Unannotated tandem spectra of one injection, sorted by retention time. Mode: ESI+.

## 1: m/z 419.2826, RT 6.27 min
109.101(16),112.991(20),123.116(22),137.139(20),143.088(18),163.100(21),221.082(17),228.124(16),229.069(17),252.975(23)
293.066(17),293.130(17),307.142(17),311.163(18),333.166(19),341.150(22),352.956(18),419.277(100)

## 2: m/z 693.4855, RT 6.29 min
250.181(68),286.156(60),300.885(57),301.127(88),347.224(72),379.196(68),381.829(57),390.995(65),407.229(58),413.288(62)
419.176(100),496.308(68),499.208(60),507.854(57),584.999(71),586.661(83),590.993(57),596.396(82)

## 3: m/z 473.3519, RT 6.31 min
107.079(90),136.995(73),176.081(78),197.079(65),201.143(97),205.130(67),249.115(92),268.313(65),271.062(83),280.115(75)
293.179(100),298.942(75),330.168(73),353.349(77),360.153(68),383.835(75),437.035(73),449.290(73)

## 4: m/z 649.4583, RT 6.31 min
137.107(82),171.054(61),197.018(57),228.964(70),234.874(57),265.218(64),284.113(57),291.113(67),376.983(63),378.784(71)
379.204(100),380.204(54),380.223(68),518.268(54),562.447(58),593.750(59),627.954(61),638.034(54)

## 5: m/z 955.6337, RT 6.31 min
293.172(15),685.432(100),686.436(33),687.443(14)

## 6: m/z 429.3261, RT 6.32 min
123.056(60),129.067(62),136.997(77),138.057(98),138.935(90),149.019(70),157.994(67),162.122(88),165.127(68),191.019(62)
209.124(67),215.023(60),234.024(63),275.144(83),282.187(100),311.244(78),326.166(67),350.202(80)

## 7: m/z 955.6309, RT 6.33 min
293.172(11),685.434(100),686.438(48),687.441(11)

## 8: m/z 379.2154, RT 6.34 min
58.077(32),93.069(28),107.964(29),108.078(29),143.069(100),151.113(28),156.019(28),163.001(29),185.012(28),202.118(33)
237.070(33),252.975(30),255.145(26),267.090(36),270.024(28),295.203(34),319.188(51),377.130(31)

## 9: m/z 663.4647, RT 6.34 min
117.094(11),147.118(15),251.042(13),299.861(9),327.079(31),363.168(11),383.139(47),384.141(31),385.151(9),439.200(74)
440.204(23),495.264(100),496.266(36),497.274(29),551.329(55),552.329(26),607.389(23),608.399(10)

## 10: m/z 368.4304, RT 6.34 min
67.013(11),105.962(10),107.087(10),113.114(9),127.849(11),130.114(10),140.002(10),142.159(11),144.175(20),149.055(9)
156.175(18),205.012(10),229.781(11),254.287(9),256.299(56),257.300(10),312.334(11),368.425(100)

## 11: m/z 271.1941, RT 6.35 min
70.044(11),89.056(11),99.045(100),99.071(10),100.046(8),101.052(10),127.058(8),144.991(10),171.036(8),171.110(12)
183.095(8),188.109(8),196.114(10),213.138(9),215.017(10),219.060(10),225.212(9),249.134(10)

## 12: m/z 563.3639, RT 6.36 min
164.915(4),181.048(15),190.917(5),222.149(5),249.898(4),253.095(4),254.106(4),282.284(5),291.161(5),293.171(100)
294.175(21),295.151(5),295.200(5),295.959(4),313.372(4),320.113(5),335.244(4),561.397(74)

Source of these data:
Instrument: maXis
Extract: methanol
Dose: 10 µM
Run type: standard
Data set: NIH Pharmacologically Active Library
